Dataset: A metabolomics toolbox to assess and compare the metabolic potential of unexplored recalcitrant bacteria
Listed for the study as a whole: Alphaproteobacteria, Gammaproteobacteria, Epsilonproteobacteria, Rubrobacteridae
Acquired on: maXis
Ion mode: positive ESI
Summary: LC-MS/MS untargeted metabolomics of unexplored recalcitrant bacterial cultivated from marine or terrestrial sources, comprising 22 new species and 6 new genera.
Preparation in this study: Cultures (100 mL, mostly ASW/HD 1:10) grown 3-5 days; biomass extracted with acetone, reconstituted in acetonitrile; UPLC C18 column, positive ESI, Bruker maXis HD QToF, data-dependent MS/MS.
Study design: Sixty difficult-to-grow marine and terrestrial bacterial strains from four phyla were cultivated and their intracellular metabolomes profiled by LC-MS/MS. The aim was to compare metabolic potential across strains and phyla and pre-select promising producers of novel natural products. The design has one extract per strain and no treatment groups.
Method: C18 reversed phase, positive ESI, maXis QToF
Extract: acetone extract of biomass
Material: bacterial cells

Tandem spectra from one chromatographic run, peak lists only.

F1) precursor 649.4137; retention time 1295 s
Mz 219.060 Int 53
Mz 226.952 Int 45
Mz 242.926 Int 28
Mz 618.395 Int 141
Mz 618.894 Int 69
Mz 649.414 Int 999

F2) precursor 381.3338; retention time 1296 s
Mz 379.318 Int 136
Mz 381.334 Int 999

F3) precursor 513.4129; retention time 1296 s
Mz 513.413 Int 999

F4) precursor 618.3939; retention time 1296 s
Mz 616.397 Int 66
Mz 618.396 Int 999

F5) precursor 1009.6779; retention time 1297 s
Mz 226.952 Int 42
Mz 808.582 Int 32
Mz 1009.679 Int 999

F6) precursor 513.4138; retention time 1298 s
Mz 513.412 Int 999

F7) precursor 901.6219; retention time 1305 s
Mz 226.951 Int 27
Mz 901.620 Int 999

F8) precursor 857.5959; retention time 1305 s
Mz 789.535 Int 24
Mz 857.595 Int 999

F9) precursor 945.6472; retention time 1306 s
Mz 877.584 Int 24
Mz 945.647 Int 999

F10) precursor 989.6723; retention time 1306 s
Mz 90.977 Int 43
Mz 226.951 Int 47
Mz 989.674 Int 999

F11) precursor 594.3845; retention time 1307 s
Mz 256.962 Int 26
Mz 594.385 Int 999

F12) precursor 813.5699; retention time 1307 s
Mz 184.073 Int 57
Mz 226.951 Int 55
Mz 813.569 Int 999

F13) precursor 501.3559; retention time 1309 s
Mz 90.976 Int 124
Mz 158.964 Int 171
Mz 226.952 Int 354
Mz 499.339 Int 71
Mz 501.356 Int 999

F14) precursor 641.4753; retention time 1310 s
Mz 211.094 Int 67
Mz 226.952 Int 41
Mz 610.408 Int 52
Mz 638.911 Int 156
Mz 639.412 Int 171
Mz 639.912 Int 128
Mz 641.475 Int 999

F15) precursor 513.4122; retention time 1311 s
Mz 226.952 Int 27
Mz 242.926 Int 23
Mz 513.412 Int 999

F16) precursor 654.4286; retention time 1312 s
Mz 226.950 Int 49
Mz 620.414 Int 25
Mz 651.933 Int 48
Mz 652.416 Int 32
Mz 652.923 Int 31
Mz 654.430 Int 999

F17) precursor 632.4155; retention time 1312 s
Mz 90.976 Int 179
Mz 158.963 Int 48
Mz 226.951 Int 443
Mz 294.939 Int 51
Mz 362.927 Int 88
Mz 430.914 Int 37
Mz 629.922 Int 47
Mz 630.405 Int 37
Mz 632.418 Int 999

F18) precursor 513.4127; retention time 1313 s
Mz 513.412 Int 999

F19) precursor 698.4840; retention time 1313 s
Mz 90.977 Int 25
Mz 226.951 Int 62
Mz 360.324 Int 82
Mz 361.329 Int 22
Mz 664.442 Int 27
Mz 696.449 Int 24
Mz 698.485 Int 999

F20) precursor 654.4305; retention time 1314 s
Mz 90.977 Int 27
Mz 226.951 Int 28
Mz 619.408 Int 31
Mz 651.937 Int 66
Mz 652.433 Int 56
Mz 654.430 Int 999

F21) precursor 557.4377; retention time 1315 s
Mz 557.366 Int 212
Mz 557.437 Int 999
Mz 557.867 Int 118

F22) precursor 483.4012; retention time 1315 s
Mz 481.349 Int 102
Mz 483.402 Int 999

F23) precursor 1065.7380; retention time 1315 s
Mz 457.364 Int 35
Mz 593.337 Int 37
Mz 1063.721 Int 68
Mz 1065.739 Int 999

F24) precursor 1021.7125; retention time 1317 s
Mz 1019.663 Int 65
Mz 1019.693 Int 65
Mz 1021.712 Int 999

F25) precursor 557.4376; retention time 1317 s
Mz 557.366 Int 999
Mz 557.439 Int 481
Mz 557.868 Int 519

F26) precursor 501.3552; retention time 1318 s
Mz 90.976 Int 37
Mz 158.964 Int 54
Mz 226.952 Int 119
Mz 457.363 Int 30
Mz 499.341 Int 47
Mz 501.354 Int 999

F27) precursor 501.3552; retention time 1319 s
Mz 90.976 Int 37
Mz 158.965 Int 46
Mz 226.952 Int 112
Mz 457.364 Int 30
Mz 501.356 Int 999

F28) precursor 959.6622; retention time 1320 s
Mz 457.361 Int 27
Mz 959.664 Int 999

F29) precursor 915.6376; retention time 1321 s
Mz 501.356 Int 22
Mz 915.637 Int 999

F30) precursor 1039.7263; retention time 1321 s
Mz 90.976 Int 43
Mz 226.952 Int 28
Mz 430.915 Int 25
Mz 727.496 Int 28
Mz 925.619 Int 16
Mz 1037.707 Int 104
Mz 1039.725 Int 999

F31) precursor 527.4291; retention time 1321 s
Mz 457.363 Int 162
Mz 458.368 Int 83
Mz 525.374 Int 48
Mz 527.429 Int 999

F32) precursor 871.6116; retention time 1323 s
Mz 90.976 Int 31
Mz 226.951 Int 33
Mz 871.610 Int 999

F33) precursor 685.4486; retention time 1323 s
Mz 309.279 Int 15
Mz 683.449 Int 15
Mz 685.448 Int 999

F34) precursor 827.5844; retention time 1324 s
Mz 226.952 Int 41
Mz 827.584 Int 999

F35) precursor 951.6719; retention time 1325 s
Mz 90.977 Int 36
Mz 226.951 Int 43
Mz 949.658 Int 224
Mz 951.672 Int 999

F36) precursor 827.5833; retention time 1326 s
Mz 90.977 Int 41
Mz 226.952 Int 71
Mz 309.280 Int 38
Mz 827.585 Int 999

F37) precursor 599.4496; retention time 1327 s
Mz 90.977 Int 22
Mz 226.952 Int 59
Mz 596.890 Int 44
Mz 597.393 Int 55
Mz 597.895 Int 45
Mz 599.449 Int 999

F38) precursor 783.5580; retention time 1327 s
Mz 86.096 Int 42
Mz 184.073 Int 182
Mz 226.951 Int 74
Mz 309.278 Int 40
Mz 751.492 Int 89
Mz 751.986 Int 42
Mz 781.492 Int 66
Mz 781.995 Int 44
Mz 783.558 Int 999

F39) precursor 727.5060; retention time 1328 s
Mz 226.952 Int 29
Mz 725.453 Int 38
Mz 725.952 Int 35
Mz 727.507 Int 999

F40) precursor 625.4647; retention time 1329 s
Mz 226.951 Int 38
Mz 625.464 Int 999

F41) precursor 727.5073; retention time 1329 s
Mz 725.449 Int 29
Mz 725.955 Int 31
Mz 727.506 Int 999

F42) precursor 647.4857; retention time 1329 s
Mz 242.925 Int 34
Mz 309.204 Int 48
Mz 365.232 Int 48
Mz 645.482 Int 112
Mz 647.485 Int 999

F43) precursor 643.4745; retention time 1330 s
Mz 609.399 Int 16
Mz 640.918 Int 101
Mz 641.422 Int 162
Mz 641.925 Int 134
Mz 643.476 Int 999

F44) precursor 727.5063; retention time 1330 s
Mz 725.453 Int 18
Mz 727.507 Int 999

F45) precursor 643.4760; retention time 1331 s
Mz 90.977 Int 14
Mz 226.950 Int 11
Mz 371.291 Int 17
Mz 610.405 Int 13
Mz 610.908 Int 11
Mz 640.917 Int 64
Mz 641.421 Int 94
Mz 641.923 Int 71
Mz 643.474 Int 999

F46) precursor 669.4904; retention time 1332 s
Mz 667.489 Int 37
Mz 669.490 Int 999

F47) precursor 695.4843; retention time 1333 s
Mz 413.226 Int 27
Mz 629.413 Int 44
Mz 662.432 Int 28
Mz 662.926 Int 38
Mz 663.436 Int 30
Mz 693.451 Int 55
Mz 693.950 Int 67
Mz 695.482 Int 999

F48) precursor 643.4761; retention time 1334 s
Mz 610.908 Int 28
Mz 640.917 Int 179
Mz 641.420 Int 153
Mz 641.924 Int 150
Mz 643.474 Int 999

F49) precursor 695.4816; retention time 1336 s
Mz 226.952 Int 81
Mz 662.425 Int 91
Mz 662.930 Int 90
Mz 664.445 Int 67
Mz 664.945 Int 60
Mz 693.447 Int 181
Mz 693.949 Int 96
Mz 695.482 Int 999

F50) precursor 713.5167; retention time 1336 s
Mz 90.976 Int 18
Mz 226.952 Int 31
Mz 713.516 Int 999

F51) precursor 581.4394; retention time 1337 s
Mz 226.951 Int 54
Mz 242.927 Int 113
Mz 447.343 Int 59
Mz 581.438 Int 999

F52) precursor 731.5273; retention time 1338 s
Mz 226.952 Int 10
Mz 256.962 Int 9
Mz 698.456 Int 10
Mz 698.960 Int 8
Mz 699.462 Int 7
Mz 728.969 Int 23
Mz 729.473 Int 34
Mz 729.976 Int 25
Mz 731.527 Int 999

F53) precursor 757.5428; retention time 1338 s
Mz 226.952 Int 25
Mz 757.543 Int 999

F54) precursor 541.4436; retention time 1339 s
Mz 200.952 Int 45
Mz 539.346 Int 51
Mz 541.443 Int 999

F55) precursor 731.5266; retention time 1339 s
Mz 699.465 Int 7
Mz 728.969 Int 14
Mz 729.473 Int 19
Mz 729.974 Int 14
Mz 731.527 Int 999

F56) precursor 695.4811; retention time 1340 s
Mz 69.069 Int 18
Mz 339.290 Int 35
Mz 357.200 Int 38
Mz 413.226 Int 33
Mz 663.436 Int 17
Mz 693.465 Int 25
Mz 693.948 Int 18
Mz 695.482 Int 999

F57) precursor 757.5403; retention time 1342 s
Mz 756.527 Int 310
Mz 757.029 Int 255
Mz 757.542 Int 999
Mz 758.031 Int 28

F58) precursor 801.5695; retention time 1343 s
Mz 90.977 Int 8
Mz 226.952 Int 13
Mz 695.484 Int 11
Mz 801.568 Int 999

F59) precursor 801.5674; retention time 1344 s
Mz 90.977 Int 10
Mz 226.951 Int 22
Mz 695.482 Int 11
Mz 799.580 Int 10
Mz 801.569 Int 999

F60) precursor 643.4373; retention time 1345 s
Mz 610.401 Int 21
Mz 611.409 Int 47
Mz 611.912 Int 48
Mz 640.920 Int 41
Mz 641.422 Int 64
Mz 641.923 Int 66
Mz 643.437 Int 999

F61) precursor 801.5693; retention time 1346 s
Mz 90.976 Int 37
Mz 226.951 Int 58
Mz 799.570 Int 29
Mz 801.568 Int 999

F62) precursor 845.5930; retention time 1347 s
Mz 226.952 Int 27
Mz 233.076 Int 20
Mz 643.426 Int 46
Mz 775.552 Int 28
Mz 776.557 Int 16
Mz 845.593 Int 999

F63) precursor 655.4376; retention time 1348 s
Mz 653.423 Int 62
Mz 653.925 Int 61
Mz 655.437 Int 999

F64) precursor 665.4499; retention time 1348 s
Mz 90.976 Int 27
Mz 226.951 Int 45
Mz 256.962 Int 38
Mz 632.419 Int 50
Mz 632.917 Int 56
Mz 633.423 Int 91
Mz 633.924 Int 43
Mz 662.928 Int 48
Mz 663.435 Int 115
Mz 663.936 Int 99
Mz 665.451 Int 999

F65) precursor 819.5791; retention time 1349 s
Mz 507.277 Int 8
Mz 819.579 Int 999

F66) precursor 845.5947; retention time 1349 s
Mz 90.977 Int 10
Mz 226.952 Int 13
Mz 233.076 Int 25
Mz 507.277 Int 11
Mz 643.429 Int 33
Mz 644.430 Int 14
Mz 779.404 Int 9
Mz 843.595 Int 10
Mz 845.594 Int 999

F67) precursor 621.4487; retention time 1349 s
Mz 211.093 Int 35
Mz 433.345 Int 24
Mz 589.400 Int 37
Mz 619.411 Int 82
Mz 619.438 Int 150
Mz 619.909 Int 58
Mz 621.448 Int 999

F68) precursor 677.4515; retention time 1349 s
Mz 226.951 Int 27
Mz 611.410 Int 34
Mz 642.427 Int 35
Mz 675.437 Int 58
Mz 675.530 Int 30
Mz 675.938 Int 58
Mz 677.450 Int 999

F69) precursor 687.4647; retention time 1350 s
Mz 654.429 Int 49
Mz 654.932 Int 41
Mz 655.438 Int 72
Mz 655.940 Int 56
Mz 684.943 Int 28
Mz 685.445 Int 95
Mz 685.945 Int 75
Mz 687.464 Int 999

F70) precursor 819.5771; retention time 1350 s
Mz 226.952 Int 6
Mz 507.277 Int 9
Mz 819.579 Int 999

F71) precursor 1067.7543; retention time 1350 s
Mz 771.519 Int 25
Mz 772.522 Int 14
Mz 785.499 Int 15
Mz 786.499 Int 13
Mz 843.540 Int 27
Mz 967.668 Int 11
Mz 1065.739 Int 68
Mz 1067.754 Int 999

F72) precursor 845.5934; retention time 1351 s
Mz 90.977 Int 15
Mz 226.950 Int 26
Mz 233.076 Int 19
Mz 507.275 Int 14
Mz 643.427 Int 19
Mz 845.594 Int 999

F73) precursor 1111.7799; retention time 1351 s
Mz 90.977 Int 20
Mz 158.965 Int 22
Mz 226.952 Int 19
Mz 430.916 Int 13
Mz 815.547 Int 43
Mz 816.549 Int 22
Mz 829.524 Int 28
Mz 830.534 Int 18
Mz 831.538 Int 11
Mz 887.569 Int 29
Mz 888.572 Int 14
Mz 1012.697 Int 12
Mz 1109.766 Int 40
Mz 1111.781 Int 999

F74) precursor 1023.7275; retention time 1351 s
Mz 90.976 Int 7
Mz 226.952 Int 12
Mz 727.494 Int 12
Mz 799.513 Int 21
Mz 1021.712 Int 70
Mz 1023.729 Int 999

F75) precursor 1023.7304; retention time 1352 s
Mz 226.952 Int 8
Mz 727.494 Int 13
Mz 728.494 Int 7
Mz 741.475 Int 9
Mz 799.516 Int 20
Mz 800.520 Int 10
Mz 1021.714 Int 65
Mz 1023.729 Int 999

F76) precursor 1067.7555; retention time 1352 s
Mz 90.977 Int 9
Mz 771.520 Int 26
Mz 772.523 Int 12
Mz 785.500 Int 17
Mz 786.497 Int 8
Mz 843.540 Int 23
Mz 844.543 Int 13
Mz 857.550 Int 9
Mz 1065.739 Int 38
Mz 1067.754 Int 999

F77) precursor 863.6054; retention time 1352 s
Mz 90.977 Int 10
Mz 226.952 Int 18
Mz 551.303 Int 11
Mz 861.569 Int 19
Mz 863.605 Int 999

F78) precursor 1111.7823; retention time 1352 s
Mz 90.976 Int 28
Mz 158.964 Int 20
Mz 226.951 Int 31
Mz 430.909 Int 11
Mz 566.887 Int 17
Mz 815.547 Int 40
Mz 816.552 Int 21
Mz 829.527 Int 31
Mz 830.528 Int 18
Mz 887.566 Int 32
Mz 888.572 Int 17
Mz 901.575 Int 14
Mz 1109.764 Int 36
Mz 1111.781 Int 999

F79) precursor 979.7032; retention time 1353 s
Mz 90.977 Int 7
Mz 226.952 Int 10
Mz 683.472 Int 8
Mz 755.491 Int 13
Mz 769.512 Int 7
Mz 977.690 Int 54
Mz 979.704 Int 999

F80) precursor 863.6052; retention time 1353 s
Mz 226.952 Int 11
Mz 551.302 Int 8
Mz 863.605 Int 999

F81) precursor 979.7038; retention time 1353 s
Mz 90.976 Int 8
Mz 226.952 Int 10
Mz 683.469 Int 10
Mz 709.493 Int 8
Mz 755.486 Int 13
Mz 977.691 Int 46
Mz 979.703 Int 999

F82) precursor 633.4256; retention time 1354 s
Mz 90.976 Int 57
Mz 158.964 Int 15
Mz 226.951 Int 130
Mz 294.939 Int 15
Mz 362.927 Int 38
Mz 599.413 Int 9
Mz 633.425 Int 999

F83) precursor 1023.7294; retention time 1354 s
Mz 90.977 Int 9
Mz 727.496 Int 21
Mz 728.497 Int 8
Mz 741.471 Int 11
Mz 799.515 Int 17
Mz 800.523 Int 11
Mz 889.616 Int 9
Mz 1021.714 Int 50
Mz 1023.729 Int 999

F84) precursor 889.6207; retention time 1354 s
Mz 90.976 Int 11
Mz 226.952 Int 13
Mz 551.301 Int 17
Mz 683.483 Int 10
Mz 887.629 Int 13
Mz 889.620 Int 999

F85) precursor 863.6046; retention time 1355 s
Mz 226.951 Int 5
Mz 551.304 Int 11
Mz 863.604 Int 999

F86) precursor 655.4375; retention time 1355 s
Mz 226.951 Int 6
Mz 309.279 Int 9
Mz 621.426 Int 8
Mz 655.438 Int 999

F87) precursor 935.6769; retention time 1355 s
Mz 226.951 Int 16
Mz 639.444 Int 9
Mz 865.607 Int 13
Mz 933.658 Int 68
Mz 935.677 Int 999

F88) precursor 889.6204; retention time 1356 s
Mz 226.951 Int 10
Mz 551.300 Int 18
Mz 887.623 Int 11
Mz 889.620 Int 999

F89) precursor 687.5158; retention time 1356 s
Mz 655.437 Int 133
Mz 655.941 Int 111
Mz 656.441 Int 45
Mz 656.941 Int 14
Mz 685.446 Int 33
Mz 685.949 Int 30
Mz 687.516 Int 999

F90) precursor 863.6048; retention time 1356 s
Mz 226.951 Int 5
Mz 551.304 Int 13
Mz 863.605 Int 999

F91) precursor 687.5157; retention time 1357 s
Mz 655.438 Int 123
Mz 655.942 Int 74
Mz 656.440 Int 32
Mz 685.448 Int 52
Mz 685.951 Int 44
Mz 687.516 Int 999
